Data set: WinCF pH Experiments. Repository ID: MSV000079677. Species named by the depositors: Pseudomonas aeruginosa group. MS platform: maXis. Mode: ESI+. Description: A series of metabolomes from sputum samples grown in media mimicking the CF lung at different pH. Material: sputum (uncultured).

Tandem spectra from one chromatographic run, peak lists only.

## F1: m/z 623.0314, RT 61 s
125.027 33
247.971 18
264.263 16
310.950 21
334.933 25
366.850 17
375.081 23
393.961 15
416.065 21
433.927 16
455.984 23
480.814 17
493.992 20
514.758 16
540.005 42
541.017 20
594.660 16
623.032 100

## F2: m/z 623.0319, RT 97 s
217.071 27
222.888 26
249.928 26
289.945 23
300.951 22
332.957 26
333.396 29
352.947 26
438.952 24
475.988 21
477.982 66
497.852 28
539.954 27
539.999 45
540.102 32
558.114 26
592.679 23
623.029 100

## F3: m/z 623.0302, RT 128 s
248.106 33
353.299 26
363.144 26
384.963 26
393.974 26
407.984 30
410.852 25
430.889 29
468.855 33
474.900 26
475.997 41
477.999 36
540.005 62
541.007 42
558.008 25
572.762 29
606.620 24
623.025 100

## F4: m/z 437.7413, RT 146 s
126.054 22
127.086 76
129.100 9
155.081 100
156.083 11
167.117 7
244.124 18
245.130 15
252.132 15
257.119 8
283.163 9
312.168 12
312.674 13
360.701 13
369.688 9
380.229 9
381.238 9
429.236 8

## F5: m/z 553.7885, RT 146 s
111.026 13
155.196 11
214.007 15
244.126 12
245.134 22
305.690 19
325.882 12
341.180 100
342.181 29
343.184 16
362.958 11
373.854 11
375.189 12
383.696 11
423.719 14
425.230 12
458.501 15
490.653 12

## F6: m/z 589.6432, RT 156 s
126.055 22
127.086 100
155.080 94
156.083 18
157.096 20
195.111 12
205.093 13
224.136 22
244.127 17
245.128 11
252.134 39
266.108 12
366.192 11
441.216 11
477.329 11
507.259 11
538.288 12
538.602 13

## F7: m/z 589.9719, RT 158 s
127.087 32
155.082 34
156.082 12
157.093 12
167.096 13
185.094 18
244.128 100
244.167 17
244.178 14
245.130 17
252.131 27
349.253 12
380.204 13
388.720 13
400.192 12
470.195 12
524.210 12
547.036 12

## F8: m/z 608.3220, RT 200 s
147.076 43
159.090 13
173.127 12
197.128 12
201.121 29
233.004 10
234.107 100
235.116 15
315.181 12
368.905 10
387.204 18
400.218 10
430.222 23
443.738 10
455.858 10
508.260 18
591.359 13
596.332 16

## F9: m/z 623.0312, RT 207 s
93.073 22
127.035 20
129.101 22
157.111 20
212.144 23
240.103 20
301.127 22
321.092 25
355.008 22
368.161 28
415.983 40
419.234 21
436.669 23
511.099 21
539.779 29
540.006 38
621.372 21
623.031 100

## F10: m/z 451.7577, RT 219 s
129.116 16
169.104 16
173.082 12
173.127 100
201.122 32
237.137 13
249.096 13
254.157 15
269.145 19
302.163 14
342.690 14
352.018 13
352.201 12
356.200 12
366.025 12
374.235 12
401.225 16
411.138 13

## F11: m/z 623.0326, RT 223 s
158.079 27
164.927 30
182.087 27
215.137 29
229.928 26
244.089 33
249.168 28
252.919 27
276.133 31
331.957 26
368.230 30
380.863 30
423.220 28
478.013 32
499.184 26
558.018 51
600.374 29
623.036 100

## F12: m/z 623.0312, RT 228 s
136.069 19
207.105 19
216.103 31
225.140 21
263.146 26
286.007 26
314.878 20
332.888 24
345.034 23
365.055 22
368.123 20
432.512 24
447.077 21
465.671 28
521.060 25
540.008 89
553.082 21
623.031 100

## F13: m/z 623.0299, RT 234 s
120.093 33
127.089 38
155.087 44
187.122 36
226.114 35
299.994 35
316.082 43
370.167 45
393.964 33
455.984 77
539.995 40
540.047 38
540.870 41
558.030 58
563.235 35
586.136 36
608.335 42
623.031 100

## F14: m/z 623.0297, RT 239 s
116.065 34
137.077 37
187.138 33
225.107 31
242.118 28
261.054 30
326.877 34
331.776 31
353.194 43
354.926 29
384.191 32
392.735 37
413.980 36
420.240 32
462.195 30
540.008 36
605.240 30
623.037 100

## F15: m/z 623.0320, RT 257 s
101.996 37
133.057 41
136.075 100
173.056 39
212.918 39
213.092 36
217.074 43
230.079 42
248.081 47
263.091 40
313.135 39
335.112 46
338.936 38
383.685 42
393.220 39
416.946 39
460.274 39
540.012 56

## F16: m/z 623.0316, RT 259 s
91.056 33
110.072 52
129.100 36
133.062 55
136.074 58
137.093 30
174.807 29
211.123 30
237.139 32
251.101 32
277.171 31
304.173 29
323.161 33
388.978 28
471.216 30
510.150 36
540.008 77
623.029 100

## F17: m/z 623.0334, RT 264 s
111.091 67
127.046 47
129.102 59
130.105 47
167.076 68
241.093 53
245.123 54
330.105 44
370.052 45
424.833 47
456.004 63
477.987 75
504.255 57
539.618 49
540.008 100
619.916 51
620.569 52
623.038 88

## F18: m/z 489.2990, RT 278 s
146.097 12
155.099 14
160.090 16
182.085 14
217.092 14
221.072 13
243.183 14
245.128 13
252.186 15
258.098 17
271.993 19
318.859 14
338.972 19
344.145 13
414.268 24
470.285 35
487.282 21
489.298 100

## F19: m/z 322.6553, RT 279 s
102.058 15
110.071 100
112.087 16
139.072 17
164.111 16
171.113 16
186.084 16
195.084 17
197.155 16
204.002 18
210.079 16
213.086 15
225.119 21
231.036 16
241.074 17
247.135 23
262.144 16
314.134 17

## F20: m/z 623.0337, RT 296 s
269.234 38
295.145 30
300.934 32
313.128 32
335.225 34
353.149 30
370.951 32
383.120 30
388.070 48
396.159 33
428.179 35
433.067 36
437.197 44
477.998 41
495.496 30
540.000 59
578.939 37
623.032 100

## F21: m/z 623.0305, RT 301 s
89.061 28
142.048 23
213.078 28
284.131 31
289.947 24
314.198 25
317.161 26
361.030 23
377.998 27
387.948 25
415.967 24
437.189 24
477.988 56
483.927 26
539.998 57
559.012 24
619.020 24
623.029 100

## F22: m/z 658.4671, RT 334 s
176.990 7
220.945 7
230.073 6
244.262 100
245.264 18
247.111 7
286.302 7
298.961 6
333.149 6
359.008 6
388.077 7
418.071 7
437.189 15
438.204 8
453.166 6
461.028 7
524.127 7
601.236 6

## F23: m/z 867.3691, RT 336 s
453.166 100
454.169 25
455.167 15

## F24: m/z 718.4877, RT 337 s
104.107 7
165.014 7
177.111 6
181.101 6
184.071 28
202.076 6
256.262 8
273.234 8
273.750 6
302.021 7
304.282 100
304.937 6
305.289 27
358.025 8
407.257 7
437.190 34
438.192 11
578.123 7

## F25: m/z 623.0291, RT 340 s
240.072 33
264.276 27
270.935 31
278.878 33
321.216 28
322.200 42
368.924 36
386.946 29
388.923 28
407.181 32
413.988 34
424.673 33
437.216 53
455.980 35
477.233 42
540.006 72
569.711 29
623.032 100

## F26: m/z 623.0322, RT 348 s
173.016 34
203.178 38
213.083 38
223.170 35
269.230 69
270.268 39
361.274 38
362.950 44
411.875 42
422.921 36
437.198 38
449.905 46
452.878 34
453.157 36
502.858 35
540.008 35
553.320 36
623.031 100

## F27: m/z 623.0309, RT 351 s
104.113 36
117.099 30
138.910 37
145.104 36
214.126 32
217.062 28
270.225 28
298.961 29
352.066 30
393.974 35
420.863 30
443.273 33
459.259 28
475.988 30
477.146 30
539.999 100
558.009 31
623.033 88

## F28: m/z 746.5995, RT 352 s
124.104 11
128.077 10
129.059 12
139.996 10
158.967 12
184.072 100
184.107 12
186.084 9
235.166 9
310.302 9
437.190 10
497.160 9
514.375 8
572.086 11
606.560 11
610.783 8
625.038 8
713.384 8

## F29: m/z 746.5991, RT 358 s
104.109 9
120.084 8
129.052 10
184.072 100
184.111 8
185.075 22
213.019 10
247.161 10
282.287 11
287.002 10
325.215 10
336.350 8
355.315 9
386.090 10
461.310 8
591.228 9
605.552 18
606.554 10

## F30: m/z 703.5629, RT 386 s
125.100 9
129.102 8
131.975 9
133.085 10
167.065 9
184.072 100
185.075 17
278.035 9
313.296 9
321.205 9
335.325 9
337.272 8
339.285 29
340.290 14
435.148 9
492.349 9
503.308 10
564.532 15

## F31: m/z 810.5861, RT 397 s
133.086 5
146.979 4
177.111 13
184.073 100
207.996 13
221.138 4
247.199 5
291.228 6
301.137 4
627.538 6

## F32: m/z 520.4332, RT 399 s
104.104 5
135.076 5
149.024 6
183.210 5
184.071 31
241.197 6
242.283 100
243.287 17
244.273 5
293.171 6
316.934 5
339.279 6
339.697 6
346.187 5
361.184 7
391.869 5
460.213 5
517.386 5

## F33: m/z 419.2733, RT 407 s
98.107 11
102.094 11
125.007 13
149.023 19
155.014 16
171.048 12
173.042 12
184.070 22
232.091 11
234.867 10
248.209 10
253.194 15
280.939 16
293.133 19
309.057 10
333.168 27
339.220 16
419.276 100

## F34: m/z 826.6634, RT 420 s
106.877 9
117.013 8
124.998 13
129.143 10
179.178 8
184.072 100
184.113 9
185.079 25
185.106 9
186.068 9
275.941 8
282.314 9
381.992 8
635.723 9
659.476 9
796.623 7
824.551 8
826.659 15

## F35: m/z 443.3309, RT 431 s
95.091 11
105.078 10
115.073 10
172.139 10
226.023 8
228.961 9
296.289 11
296.741 9
302.155 10
312.185 11
321.700 11
323.307 8
339.211 9
355.217 8
359.263 11
394.379 9
431.887 12
443.333 100

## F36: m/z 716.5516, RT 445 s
133.086 10
177.110 11
184.073 100
185.074 8

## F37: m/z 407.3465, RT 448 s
85.889 8
115.074 9
133.086 14
159.191 8
165.009 7
174.983 8
184.072 100
185.075 17
186.071 7
195.122 20
237.250 11
248.162 9
264.205 8
264.267 21
264.303 9
265.211 9
349.331 9
390.356 9

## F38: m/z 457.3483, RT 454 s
104.111 10
161.016 8
189.111 9
192.127 8
192.955 9
199.029 10
220.007 8
223.960 11
228.147 9
261.121 9
269.148 11
313.250 8
319.142 8
321.284 11
358.224 7
403.207 8
409.132 8
457.347 100

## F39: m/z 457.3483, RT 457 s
118.087 15
124.989 14
132.103 11
135.911 11
173.074 12
177.127 15
179.130 13
183.103 12
200.986 11
247.005 17
255.242 11
281.110 12
286.309 12
296.300 12
331.218 13
339.119 11
356.992 13
457.351 100

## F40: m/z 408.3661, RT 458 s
56.972 11
124.998 35
133.088 10
149.023 14
151.098 12
152.101 10
161.150 10
184.071 100
185.076 21
195.126 11
216.062 11
247.136 10
264.267 60
265.268 43
267.293 10
280.034 11
331.218 10
357.238 12

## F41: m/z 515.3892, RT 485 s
117.067 10
120.067 11
131.049 9
134.116 15
150.997 14
189.158 12
225.229 10
245.071 9
310.225 11
321.148 13
334.274 9
351.205 12
407.297 9
433.318 9
455.301 9
497.199 12
512.562 9
515.393 100

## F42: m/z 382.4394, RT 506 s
97.067 7
109.095 8
111.087 6
117.065 8
131.086 7
139.121 8
147.115 7
161.132 10
214.252 6
268.255 8
285.294 6
296.290 7
333.908 8
336.353 7
349.310 8
363.340 7
380.416 8
382.437 100

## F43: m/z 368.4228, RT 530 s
101.059 11
111.116 9
124.084 10
133.069 13
177.156 11
184.072 14
190.961 9
199.159 13
228.075 9
296.338 9
308.156 13
308.323 9
324.330 8
326.342 9
351.328 11
352.348 19
353.356 9
368.425 100

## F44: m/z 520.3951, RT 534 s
50.075 8
102.066 7
108.093 9
121.102 8
208.002 7
242.239 7
254.244 100
255.253 14
267.159 12
270.314 16
336.051 8
349.156 9
451.366 7
489.431 7
497.343 8
506.512 7
518.179 7
520.394 29

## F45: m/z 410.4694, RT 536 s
109.104 11
124.997 8
147.114 8
184.070 20
186.222 7
190.162 8
202.095 7
213.219 7
241.185 7
264.259 12
265.274 13
266.270 7
271.288 7
305.277 9
327.909 7
363.416 9
365.264 7
410.471 100

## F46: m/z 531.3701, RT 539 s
113.059 13
200.950 12
259.284 14
267.158 18
268.258 16
305.129 32
353.381 13
361.193 100
362.202 16
363.196 19
417.256 69
417.308 12
418.260 21
418.331 15
471.847 12
485.388 13
495.305 12
529.412 12

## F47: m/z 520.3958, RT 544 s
125.082 16
184.071 21
236.237 13
253.232 12
254.245 100
256.255 12
275.132 13
276.231 16
282.320 17
291.118 12
391.345 15
452.387 13
464.513 13
480.516 17
481.286 19
494.309 16
514.316 15
520.399 58

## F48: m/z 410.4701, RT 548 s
96.990 3
158.149 3
158.194 4
160.084 3
184.074 8
186.232 3
214.253 4
237.124 3
242.280 8
244.288 3
264.269 5
265.266 5
266.268 3
266.308 3
266.993 3
270.313 3
375.343 3
410.471 100

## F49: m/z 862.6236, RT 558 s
184.071 33
264.267 43
265.271 6
282.280 9
388.302 5
389.318 8
469.286 6
494.562 8
495.549 7
502.495 7
520.506 100
521.508 32
522.515 5
524.593 7
682.567 5
796.641 6
844.616 8
845.613 8

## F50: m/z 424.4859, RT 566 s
95.085 8
113.135 10
127.075 8
131.084 9
173.079 10
178.819 11
215.254 8
229.275 9
233.186 8
256.292 14
284.301 7
292.304 8
304.160 9
306.327 10
307.103 9
349.033 8
373.071 12
424.488 100

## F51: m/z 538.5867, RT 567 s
177.100 5
179.143 3
254.286 4
282.279 6
282.315 14
283.315 4
285.292 6
286.308 8
287.318 8
343.223 4
414.926 4
480.510 4
482.541 3
520.578 6
521.579 6
536.575 55
536.757 4
538.591 100

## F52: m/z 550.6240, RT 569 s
109.101 13
207.176 15
254.283 33
267.156 15
272.292 21
282.276 35
282.314 19
287.315 13
354.154 13
371.271 16
419.231 28
420.236 14
497.278 29
534.555 13
539.209 13
548.424 26
548.538 18
550.625 100

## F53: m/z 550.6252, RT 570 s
130.156 8
140.140 10
163.111 8
231.068 9
270.287 11
282.277 35
283.274 14
335.161 8
363.171 20
419.228 12
497.279 13
498.285 17
508.539 9
511.566 9
548.426 28
548.594 8
549.072 9
550.622 100

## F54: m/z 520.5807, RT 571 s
101.071 16
114.095 14
149.028 13
166.098 16
184.077 17
198.086 16
226.251 12
228.232 13
256.265 12
270.288 12
270.316 40
298.319 14
363.168 14
363.291 12
480.512 29
506.562 14
517.694 13
520.581 100

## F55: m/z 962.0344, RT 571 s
184.069 11
410.473 7
421.418 7
424.490 11
429.277 8
434.424 8
456.940 6
480.510 78
481.515 35
482.526 100
483.393 10
483.528 42
484.541 14
488.397 7
495.570 7
551.414 6
756.552 6
769.584 7

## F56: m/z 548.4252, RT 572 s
97.068 14
121.106 14
135.112 15
155.049 12
270.312 22
281.922 13
282.223 16
282.276 100
283.277 20
346.056 13
363.173 31
364.179 13
377.231 12
412.419 15
492.547 14
500.106 14
545.560 13
548.429 68

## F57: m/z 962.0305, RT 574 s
164.006 9
184.066 9
291.199 7
312.318 8
325.121 8
424.504 9
477.345 8
480.510 95
481.515 36
482.449 10
482.526 100
482.588 14
483.525 43
483.581 8
485.536 10
494.571 11
578.516 9
900.678 10

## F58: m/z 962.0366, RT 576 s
269.733 8
293.182 8
367.213 7
392.260 9
477.352 8
479.364 7
479.412 7
480.398 7
480.515 88
481.516 46
482.531 100
482.580 15
483.532 43
538.603 11
557.524 9
576.547 7
744.556 7
766.585 8

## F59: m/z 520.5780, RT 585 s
107.086 7
111.120 15
124.088 8
171.219 8
189.125 8
268.298 9
269.299 7
270.309 12
282.313 7
284.298 9
333.272 8
374.184 9
443.380 8
449.297 7
480.508 26
506.557 9
518.414 11
520.578 100

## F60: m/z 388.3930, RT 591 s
107.087 7
139.080 7
149.024 10
159.093 7
166.180 8
173.126 8
201.954 6
234.113 7
234.225 8
261.279 6
275.753 8
294.315 7
305.291 8
312.329 7
319.128 6
324.205 7
386.371 7
388.390 100

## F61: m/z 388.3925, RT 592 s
70.977 6
101.093 6
153.132 8
172.121 6
173.053 5
187.094 6
210.151 5
223.096 5
245.224 7
246.212 6
300.224 5
311.062 7
326.399 8
331.269 5
348.250 7
366.005 5
384.752 7
388.391 100

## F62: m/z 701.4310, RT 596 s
69.026 5
120.085 5
165.112 5
184.073 100
185.079 8
260.127 4
264.267 29
282.276 6
286.313 5
339.291 14
424.485 6
520.501 7
521.510 7
561.529 6
699.415 7
701.430 87

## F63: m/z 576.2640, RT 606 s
133.087 7
135.120 7
163.094 8
163.170 7
252.278 12
253.229 7
254.277 17
266.286 7
270.294 7
282.316 13
320.205 7
456.354 7
519.217 11
520.584 10
526.701 9
535.239 100
536.242 30
537.236 43

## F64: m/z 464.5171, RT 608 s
95.083 15
104.970 14
123.115 17
132.112 17
197.191 16
200.195 23
214.251 32
220.065 14
225.247 14
228.228 21
242.292 32
268.304 13
270.311 26
385.398 13
408.267 15
427.248 14
462.486 22
464.514 100

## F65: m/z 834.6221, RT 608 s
184.073 24
301.136 15
359.248 15
361.269 18
362.295 22
389.236 19
392.289 16
438.500 100
439.505 71
440.510 19
479.249 15
482.530 31
484.294 15
511.556 18
522.582 17
538.575 15
774.641 18
834.630 48

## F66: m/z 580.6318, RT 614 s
104.111 17
176.070 26
253.216 16
254.281 100
256.265 37
268.300 40
282.315 75
283.313 26
284.295 35
286.311 26
296.335 26
312.326 18
377.271 21
430.361 20
464.532 16
494.565 19
520.575 34
578.659 20

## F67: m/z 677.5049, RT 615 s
168.112 17
176.104 14
257.217 15
260.155 21
279.193 14
285.247 16
286.306 18
380.385 16
396.416 31
435.281 19
438.499 25
439.504 20
452.508 28
505.375 14
593.438 18
608.421 15
675.741 14
677.503 100

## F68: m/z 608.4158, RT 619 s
175.031 16
191.176 17
213.133 16
266.255 17
282.314 35
284.299 38
286.309 23
328.357 18
453.337 17
482.532 26
495.262 25
496.265 18
521.583 16
551.316 18
605.466 34
606.676 33
606.739 21
608.419 100

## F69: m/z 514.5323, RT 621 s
133.064 6
162.101 5
254.283 7
255.288 9
258.273 7
259.284 8
282.312 5
283.321 11
286.307 5
287.312 11
380.728 6
390.187 5
425.784 5
493.556 13
495.540 6
511.563 100
512.565 33
514.532 42

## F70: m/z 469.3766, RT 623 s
104.970 35
212.236 28
214.250 26
226.253 42
240.266 100
244.266 44
254.282 75
256.271 27
258.278 35
268.296 45
282.316 38
287.173 38
288.181 24
450.498 51
451.499 28
466.536 52
467.539 73
469.377 43

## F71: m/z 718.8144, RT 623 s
184.073 100
185.076 15
339.286 5
438.501 10
439.506 5
718.819 16

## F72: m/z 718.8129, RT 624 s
131.113 5
163.147 4
184.073 100
185.076 5
185.098 5
219.052 5
240.265 5
258.280 5
294.277 5
300.271 4
339.278 6
438.397 5
438.497 24
439.501 10
464.540 5
605.551 4
716.799 9
718.813 29

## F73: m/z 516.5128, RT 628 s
109.096 14
124.093 15
133.067 19
156.139 20
159.056 15
167.102 17
230.173 17
234.156 18
247.168 13
270.318 17
286.315 15
287.320 15
301.138 17
404.243 15
473.252 17
514.408 15
514.533 100
516.520 26

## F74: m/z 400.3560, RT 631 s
124.082 21
134.119 17
135.078 16
135.118 18
137.126 16
175.012 16
179.101 13
198.229 15
199.078 16
258.125 14
258.278 14
273.241 18
286.313 13
298.176 17
343.173 13
355.245 13
382.413 14
400.357 100
